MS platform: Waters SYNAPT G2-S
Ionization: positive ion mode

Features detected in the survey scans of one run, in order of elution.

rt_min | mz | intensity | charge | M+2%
19.32 | 490.411 | 4.3e2 | - | -
19.32 | 410.790 | 2.8e2 | - | -
19.32 | 481.322 | 2.5e2 | - | -
19.32 | 338.969 | 4.6e2 | - | -
19.32 | 355.370 | 3.5e2 | - | -
19.32 | 388.254 | 3.2e2 | - | -
19.32 | 381.802 | 2.7e2 | - | -
19.32 | 499.293 | 2.6e2 | - | -
19.32 | 374.940 | 2.4e2 | - | -
19.33 | 564.346 | 2.4e2 | - | -
19.34 | 549.331 | 4.6e2 | - | -
19.35 | 375.290 | 4.4e2 | - | -
19.35 | 503.326 | 4.1e2 | - | -
19.35 | 416.288 | 3.5e2 | - | -
19.35 | 507.329 | 3.2e2 | - | -
19.35 | 212.238 | 3.2e2 | - | -
19.35 | 434.247 | 3.2e2 | - | -
19.35 | 507.113 | 2.6e2 | - | -
19.35 | 528.881 | 2.5e2 | - | -
19.35 | 565.337 | 2.5e2 | - | -
19.37 | 374.255 | 3.7e2 | 2 | -
19.37 | 336.228 | 2.6e2 | - | -
19.37 | 240.232 | 2.6e2 | - | -
19.37 | 333.340 | 4.5e2 | - | -
19.37 | 451.347 | 3.7e2 | - | -
19.37 | 634.393 | 2.5e2 | - | -
19.37 | 396.262 | 2.4e2 | - | -
19.37 | 491.269 | 4.2e2 | - | -
19.37 | 507.324 | 2.9e2 | - | -
19.37 | 310.331 | 2.9e2 | - | -
19.38 | 466.318 | 4.8e2 | - | -
19.38 | 410.329 | 4.3e2 | - | -
19.38 | 410.795 | 2.5e2 | - | -
19.38 | 544.306 | 3.7e2 | - | -
19.38 | 270.316 | 3.3e2 | - | -
19.38 | 588.378 | 3.2e2 | - | -
19.38 | 415.363 | 2.9e2 | - | -
19.38 | 444.352 | 2.6e2 | - | -
19.39 | 339.269 | 3.2e2 | - | -
19.39 | 564.331 | 2.6e2 | - | -
19.39 | 633.388 | 4.4e2 | - | -
19.39 | 519.326 | 4.0e2 | - | -
19.39 | 564.350 | 3.5e2 | - | -
19.39 | 488.351 | 3.0e2 | - | -
19.39 | 388.252 | 3.4e2 | - | -
19.40 | 551.388 | 4.5e2 | - | -
19.40 | 317.197 | 3.6e2 | - | -
19.40 | 426.077 | 3.3e2 | - | -
19.40 | 333.325 | 3.2e2 | - | -
19.40 | 397.297 | 2.5e2 | - | -
19.41 | 454.436 | 4.8e2 | - | -
19.42 | 270.218 | 2.6e2 | - | -
19.42 | 488.355 | 4.2e2 | - | -
19.42 | 550.316 | 3.8e2 | - | -
19.42 | 551.890 | 3.6e2 | - | -
19.42 | 620.437 | 2.7e2 | - | -
19.43 | 351.200 | 3.8e2 | - | -
19.43 | 351.057 | 2.9e2 | - | -
19.43 | 170.131 | 3.9e2 | - | -
19.43 | 452.819 | 2.7e2 | - | -
19.43 | 354.357 | 2.4e2 | - | -
19.43 | 336.347 | 3.7e2 | - | -
19.43 | 256.301 | 3.2e2 | - | -
19.43 | 281.053 | 2.9e2 | - | -
19.46 | 434.236 | 3.8e2 | - | -
19.46 | 645.536 | 3.6e2 | - | -
19.47 | 372.102 | 2.4e2 | - | -
19.48 | 242.287 | 3.6e2 | - | -
19.48 | 294.218 | 3.1e2 | - | -
19.48 | 633.388 | 3.4e2 | - | -
19.48 | 551.888 | 3.3e2 | - | -
19.48 | 507.323 | 2.7e2 | - | -
19.49 | 425.079 | 3.9e2 | - | -
19.49 | 270.218 | 2.8e2 | - | -
19.49 | 454.441 | 2.6e2 | - | -
19.50 | 256.299 | 2.4e2 | - | -
19.50 | 425.302 | 3.8e2 | - | -
19.50 | 381.801 | 2.8e2 | - | -
19.51 | 633.391 | 3.3e2 | - | -
19.52 | 338.968 | 4.6e2 | - | -
19.53 | 285.338 | 3.4e2 | - | -
19.54 | 507.334 | 2.7e2 | - | -
19.54 | 425.075 | 4.2e2 | - | -
19.55 | 444.352 | 3.1e2 | - | -
19.55 | 410.792 | 3.0e2 | - | -
19.55 | 550.320 | 3.1e2 | - | -
19.55 | 317.195 | 3.0e2 | 2 | -
19.56 | 452.820 | 2.5e2 | - | -
19.58 | 270.315 | 2.4e2 | - | -
19.59 | 564.331 | 2.8e2 | - | -
19.59 | 337.359 | 2.6e2 | - | -
19.59 | 102.969 | 2.6e2 | - | -
19.59 | 434.240 | 4.2e2 | - | -
19.60 | 454.436 | 4.3e2 | - | -
19.60 | 434.246 | 3.5e2 | - | -
19.60 | 59.061 | 3.4e2 | - | -
19.60 | 544.309 | 3.0e2 | - | -
19.60 | 374.256 | 2.9e2 | - | -
19.61 | 551.385 | 3.4e2 | - | -
19.61 | 451.322 | 3.3e2 | - | -
19.61 | 433.255 | 2.8e2 | - | -
19.61 | 550.328 | 2.6e2 | - | -
19.61 | 336.346 | 3.1e2 | - | -
19.61 | 633.395 | 3.2e2 | - | -
19.62 | 338.967 | 4.2e2 | - | -
19.62 | 351.198 | 3.2e2 | - | -
19.63 | 450.348 | 4.2e2 | - | -
19.63 | 444.352 | 3.2e2 | - | -
19.63 | 466.317 | 4.1e2 | 2 | -
19.63 | 488.354 | 3.4e2 | - | -
19.63 | 633.387 | 2.8e2 | 1 | -
19.64 | 410.289 | 4.2e2 | - | -
19.64 | 256.301 | 3.5e2 | - | -
19.64 | 317.197 | 3.3e2 | 2 | -
19.64 | 551.888 | 3.2e2 | - | -
19.64 | 332.227 | 3.0e2 | - | -
19.64 | 425.298 | 2.6e2 | - | -
19.64 | 563.350 | 2.6e2 | - | -
19.65 | 381.802 | 3.6e2 | - | -
19.66 | 466.316 | 3.1e2 | - | -
19.66 | 478.261 | 2.7e2 | - | -
19.66 | 503.315 | 2.4e2 | - | -
19.66 | 337.358 | 4.5e2 | - | -
19.66 | 260.164 | 2.4e2 | - | -
19.67 | 346.313 | 2.7e2 | - | -
19.67 | 732.546 | 2.6e2 | - | -
19.71 | 240.233 | 4.0e2 | - | -
19.71 | 336.348 | 4.0e2 | - | -
19.71 | 688.517 | 2.9e2 | - | -
19.72 | 329.252 | 3.7e2 | - | -
19.72 | 281.051 | 4.3e2 | - | -
19.72 | 356.072 | 2.8e2 | - | -
19.72 | 139.122 | 2.8e2 | - | -
19.73 | 170.129 | 4.5e2 | - | -
19.73 | 426.079 | 4.3e2 | - | -
19.73 | 391.343 | 3.5e2 | - | -
19.73 | 559.384 | 2.9e2 | 2 | -
19.73 | 351.058 | 2.5e2 | - | -
19.73 | 489.262 | 2.5e2 | - | -
19.73 | 434.253 | 2.4e2 | - | -
19.73 | 467.123 | 4.8e2 | - | -
19.73 | 452.318 | 4.1e2 | - | -
19.73 | 600.466 | 2.6e2 | - | -
19.73 | 367.369 | 2.4e2 | - | -
19.74 | 490.417 | 2.6e2 | - | -
19.74 | 503.327 | 3.0e2 | - | -
19.74 | 466.817 | 2.8e2 | - | -
19.75 | 355.070 | 4.7e2 | - | -
19.76 | 453.427 | 4.5e2 | - | -
19.76 | 270.317 | 2.8e2 | - | -
19.76 | 425.302 | 2.5e2 | - | -
19.76 | 223.064 | 2.5e2 | - | -
19.77 | 588.383 | 2.9e2 | - | -
19.77 | 355.067 | 4.2e2 | - | -
19.77 | 563.347 | 2.8e2 | - | -
19.78 | 373.260 | 3.1e2 | - | -
19.78 | 474.326 | 2.9e2 | - | -
19.78 | 355.072 | 4.2e2 | - | -
19.78 | 452.318 | 3.8e2 | - | -
19.78 | 256.301 | 3.1e2 | - | -
19.78 | 427.072 | 2.4e2 | - | -
19.79 | 551.388 | 3.4e2 | - | -
19.79 | 645.534 | 2.9e2 | - | -
19.79 | 157.975 | 2.7e2 | - | -
19.79 | 550.327 | 3.0e2 | - | -
19.80 | 434.248 | 3.5e2 | - | -
19.80 | 530.383 | 4.0e2 | - | -
19.80 | 336.345 | 3.7e2 | - | -
19.80 | 329.251 | 2.7e2 | - | -
19.81 | 241.274 | 2.6e2 | - | -
19.81 | 294.217 | 4.1e2 | - | -
19.81 | 544.378 | 2.9e2 | - | -
19.81 | 310.330 | 3.9e2 | - | -
19.82 | 453.424 | 3.5e2 | - | -
19.82 | 633.390 | 3.4e2 | - | -
19.82 | 544.307 | 3.3e2 | - | -
19.82 | 488.353 | 3.8e2 | - | -
19.82 | 241.272 | 2.8e2 | - | -
19.82 | 563.350 | 2.4e2 | - | -
19.83 | 381.801 | 3.8e2 | - | -
19.83 | 262.981 | 3.2e2 | - | -
19.84 | 355.370 | 3.1e2 | - | -
19.84 | 111.092 | 4.9e2 | - | -
19.84 | 332.268 | 3.7e2 | - | -
19.84 | 452.325 | 2.7e2 | - | -
19.84 | 327.337 | 2.5e2 | - | -
19.85 | 338.966 | 3.0e2 | - | -
19.85 | 645.529 | 2.9e2 | - | -
19.85 | 444.352 | 2.5e2 | - | -
19.86 | 107.071 | 2.5e2 | - | -
19.86 | 489.262 | 2.4e2 | - | -
19.86 | 372.103 | 3.2e2 | - | -
19.86 | 427.073 | 2.8e2 | - | -
19.88 | 454.443 | 2.5e2 | - | -
19.88 | 435.240 | 2.4e2 | - | -
19.88 | 564.331 | 3.2e2 | - | -
19.89 | 551.388 | 3.9e2 | - | -
19.89 | 479.273 | 3.3e2 | - | -
19.89 | 241.270 | 2.6e2 | - | -
19.89 | 317.199 | 4.3e2 | - | -
19.90 | 395.763 | 3.6e2 | 2 | -
19.90 | 407.221 | 4.3e2 | - | -
19.90 | 382.288 | 4.3e2 | - | -
19.90 | 519.320 | 3.6e2 | 1 | -
19.90 | 355.369 | 2.7e2 | - | -
19.93 | 466.317 | 3.2e2 | - | -
19.94 | 281.052 | 4.5e2 | - | -
19.94 | 471.324 | 3.6e2 | - | -
19.94 | 489.241 | 3.4e2 | - | -
19.94 | 434.246 | 4.9e2 | - | -
19.94 | 563.349 | 2.7e2 | - | -
19.95 | 550.315 | 3.6e2 | - | -
19.95 | 450.344 | 3.7e2 | - | -
19.95 | 644.495 | 3.1e2 | - | -
19.95 | 433.260 | 3.0e2 | - | -
19.95 | 303.738 | 2.5e2 | - | -
19.95 | 503.322 | 3.0e2 | - | -
19.96 | 395.764 | 3.0e2 | - | -
19.96 | 507.322 | 2.5e2 | - | -
19.96 | 241.271 | 2.7e2 | - | -
19.97 | 453.174 | 4.9e2 | - | -
19.97 | 467.127 | 2.8e2 | - | -
19.97 | 478.259 | 2.8e2 | - | -
19.97 | 451.320 | 4.5e2 | 2 | -
19.97 | 433.257 | 3.1e2 | - | -
19.97 | 270.317 | 2.9e2 | - | -
19.97 | 373.259 | 2.4e2 | - | -
19.97 | 645.534 | 3.3e2 | - | -
19.98 | 59.061 | 4.5e2 | - | -
19.98 | 644.490 | 2.9e2 | - | -
19.98 | 500.277 | 2.8e2 | - | -
19.98 | 449.228 | 2.7e2 | - | -
19.98 | 551.388 | 3.9e2 | - | -
19.98 | 371.105 | 3.5e2 | - | -
19.98 | 427.070 | 3.2e2 | - | -
19.98 | 652.317 | 2.6e2 | - | -
19.99 | 450.821 | 4.5e2 | - | -
19.99 | 529.381 | 3.2e2 | - | -
19.99 | 387.321 | 4.3e2 | 1 | -
19.99 | 332.268 | 4.2e2 | - | -
19.99 | 474.328 | 3.2e2 | - | -
19.99 | 434.250 | 2.9e2 | - | -
19.99 | 281.049 | 2.9e2 | - | -
19.99 | 507.115 | 2.7e2 | - | -
20.00 | 372.760 | 3.5e2 | - | -
20.00 | 374.259 | 2.6e2 | - | -
20.00 | 270.314 | 2.6e2 | - | -
20.00 | 410.291 | 4.0e2 | - | -
20.00 | 355.068 | 3.2e2 | - | -
20.00 | 512.415 | 2.9e2 | - | -
20.00 | 332.228 | 2.7e2 | - | -
20.01 | 382.288 | 2.8e2 | - | -
20.02 | 415.212 | 3.8e2 | - | -
20.02 | 327.336 | 2.5e2 | - | -
20.02 | 372.331 | 3.6e2 | - | -
20.02 | 528.883 | 2.4e2 | - | -
20.02 | 407.219 | 4.2e2 | - | -
20.03 | 393.310 | 3.7e2 | - | -
20.03 | 564.331 | 3.0e2 | - | -
20.03 | 348.326 | 2.5e2 | - | -
20.03 | 549.331 | 4.1e2 | - | -
20.04 | 139.123 | 2.4e2 | - | -
20.04 | 434.240 | 4.2e2 | 1 | -
20.05 | 395.762 | 3.6e2 | - | -
20.05 | 372.102 | 3.0e2 | - | -
20.06 | 519.318 | 2.7e2 | - | -
20.06 | 451.321 | 4.1e2 | - | -
20.06 | 503.328 | 3.4e2 | - | -
20.06 | 645.536 | 3.1e2 | - | -
20.06 | 426.078 | 3.7e2 | - | -
20.06 | 444.350 | 3.6e2 | - | -
20.06 | 550.320 | 2.7e2 | - | -
20.06 | 355.368 | 2.5e2 | - | -
20.06 | 294.215 | 2.5e2 | - | -
20.07 | 382.291 | 4.5e2 | - | -
20.07 | 336.348 | 3.8e2 | - | -
20.07 | 526.430 | 2.7e2 | - | -
20.07 | 310.331 | 2.5e2 | - | -
20.07 | 370.295 | 2.4e2 | - | -
20.07 | 407.221 | 3.8e2 | - | -
20.07 | 454.441 | 3.7e2 | - | -
20.07 | 512.413 | 3.4e2 | - | -
20.08 | 158.013 | 4.9e2 | - | -
20.08 | 600.471 | 4.0e2 | - | -
20.08 | 374.255 | 3.1e2 | - | -
20.08 | 688.522 | 3.1e2 | - | -
20.08 | 468.123 | 2.7e2 | - | -
20.08 | 356.071 | 2.4e2 | - | -
20.08 | 434.244 | 4.2e2 | - | -
20.08 | 588.379 | 2.4e2 | - | -
20.09 | 467.118 | 3.4e2 | - | -
20.09 | 544.381 | 3.7e2 | - | -
20.09 | 381.801 | 3.1e2 | 2 | -
20.09 | 338.968 | 2.7e2 | - | -
20.09 | 444.347 | 2.4e2 | - | -
20.09 | 279.094 | 4.5e2 | - | -
20.09 | 633.393 | 3.0e2 | 1 | -
20.09 | 369.285 | 2.7e2 | - | -
20.09 | 563.347 | 2.4e2 | - | -
20.10 | 488.354 | 2.9e2 | - | -
20.10 | 544.305 | 2.9e2 | - | -
20.10 | 633.385 | 2.8e2 | 1 | -
20.11 | 466.819 | 2.5e2 | - | -
20.11 | 336.345 | 3.6e2 | - | -
20.11 | 329.251 | 2.9e2 | - | -
20.12 | 332.355 | 2.8e2 | - | -
20.12 | 294.218 | 2.8e2 | - | -
20.12 | 310.332 | 2.7e2 | - | -
20.12 | 564.335 | 2.7e2 | - | -
20.12 | 407.223 | 2.8e2 | - | -
20.13 | 474.331 | 3.0e2 | - | -
20.13 | 479.266 | 2.5e2 | - | -
20.13 | 466.319 | 2.9e2 | - | -
20.13 | 407.219 | 2.6e2 | - | -
20.14 | 433.256 | 3.6e2 | - | -
20.17 | 519.322 | 3.2e2 | - | -
20.17 | 373.256 | 4.0e2 | - | -
20.17 | 457.305 | 3.6e2 | - | -
20.17 | 338.968 | 3.0e2 | - | -
20.17 | 551.889 | 3.1e2 | - | -
20.18 | 299.162 | 3.7e2 | - | -
20.18 | 473.825 | 4.8e2 | - | -
20.18 | 304.300 | 4.4e2 | - | -
20.18 | 372.755 | 4.0e2 | - | -
20.18 | 294.220 | 2.7e2 | - | -
20.18 | 421.230 | 3.4e2 | - | -
20.19 | 410.290 | 4.6e2 | - | -
20.19 | 544.381 | 3.0e2 | - | -
20.19 | 507.318 | 2.8e2 | - | -
20.19 | 240.233 | 2.5e2 | - | -
20.19 | 327.339 | 2.8e2 | - | -
20.20 | 467.128 | 3.3e2 | - | -
20.20 | 474.324 | 4.8e2 | - | -
20.20 | 374.255 | 3.8e2 | - | -
20.20 | 466.320 | 3.5e2 | - | -
20.20 | 551.318 | 2.4e2 | - | -
20.21 | 292.231 | 4.6e2 | - | -
20.21 | 421.225 | 2.5e2 | - | -
20.22 | 544.312 | 2.7e2 | - | -
20.22 | 367.930 | 3.1e2 | - | -
20.22 | 317.197 | 4.3e2 | - | -
20.22 | 468.123 | 2.4e2 | - | -
20.23 | 550.311 | 3.1e2 | - | -
20.23 | 382.299 | 2.5e2 | - | -
20.24 | 382.291 | 3.1e2 | - | -
20.24 | 588.377 | 2.7e2 | - | -
20.24 | 551.387 | 3.9e2 | - | -
20.24 | 503.323 | 3.3e2 | - | -
20.24 | 633.390 | 2.7e2 | - | -
20.24 | 407.222 | 4.3e2 | - | -
20.24 | 503.317 | 3.3e2 | - | -
20.25 | 453.427 | 3.0e2 | - | -
20.25 | 479.277 | 4.7e2 | - | -
20.25 | 452.428 | 3.8e2 | - | -
20.25 | 453.421 | 3.1e2 | - | -
20.25 | 327.336 | 2.9e2 | - | -
20.26 | 564.333 | 3.2e2 | - | -
20.26 | 614.481 | 2.6e2 | - | -
20.26 | 158.999 | 3.0e2 | - | -
20.26 | 388.253 | 2.5e2 | - | -
20.26 | 410.794 | 2.8e2 | - | -
20.26 | 507.116 | 2.5e2 | - | -
20.27 | 351.191 | 3.5e2 | - | -
20.28 | 467.126 | 4.4e2 | - | -
20.28 | 332.355 | 3.4e2 | - | -
20.29 | 279.093 | 4.6e2 | - | -
20.29 | 463.251 | 4.4e2 | - | -
20.29 | 106.087 | 3.0e2 | - | -
20.29 | 556.435 | 2.6e2 | - | -
20.29 | 373.257 | 3.5e2 | - | -
20.29 | 129.103 | 2.9e2 | - | -
20.29 | 382.284 | 2.8e2 | - | -
20.29 | 468.120 | 2.6e2 | - | -
20.30 | 467.122 | 4.7e2 | - | -
20.30 | 479.268 | 3.0e2 | - | -
20.30 | 337.355 | 3.3e2 | - | -
20.30 | 338.967 | 2.5e2 | - | -
20.30 | 351.055 | 2.4e2 | - | -
20.31 | 490.412 | 4.3e2 | - | -
20.31 | 341.268 | 3.3e2 | - | -
20.31 | 270.316 | 2.6e2 | - | -
20.32 | 310.236 | 4.6e2 | - | -
20.32 | 317.198 | 3.3e2 | - | -
20.32 | 549.331 | 3.1e2 | - | -
20.32 | 490.406 | 2.7e2 | - | -
20.32 | 452.318 | 3.6e2 | - | -
20.32 | 157.975 | 2.6e2 | - | -
20.32 | 469.122 | 2.6e2 | - | -
20.32 | 223.064 | 2.5e2 | - | -
20.32 | 633.391 | 3.1e2 | - | -
20.32 | 468.389 | 2.8e2 | - | -
20.32 | 151.097 | 2.4e2 | - | -
20.33 | 556.442 | 3.9e2 | - | -
20.33 | 551.890 | 3.4e2 | - | -
20.33 | 407.223 | 3.6e2 | - | -
20.33 | 488.353 | 2.9e2 | - | -
20.33 | 453.425 | 3.3e2 | - | -
20.33 | 395.763 | 3.0e2 | - | -
20.34 | 549.324 | 2.6e2 | - | -
20.34 | 341.267 | 3.5e2 | - | -
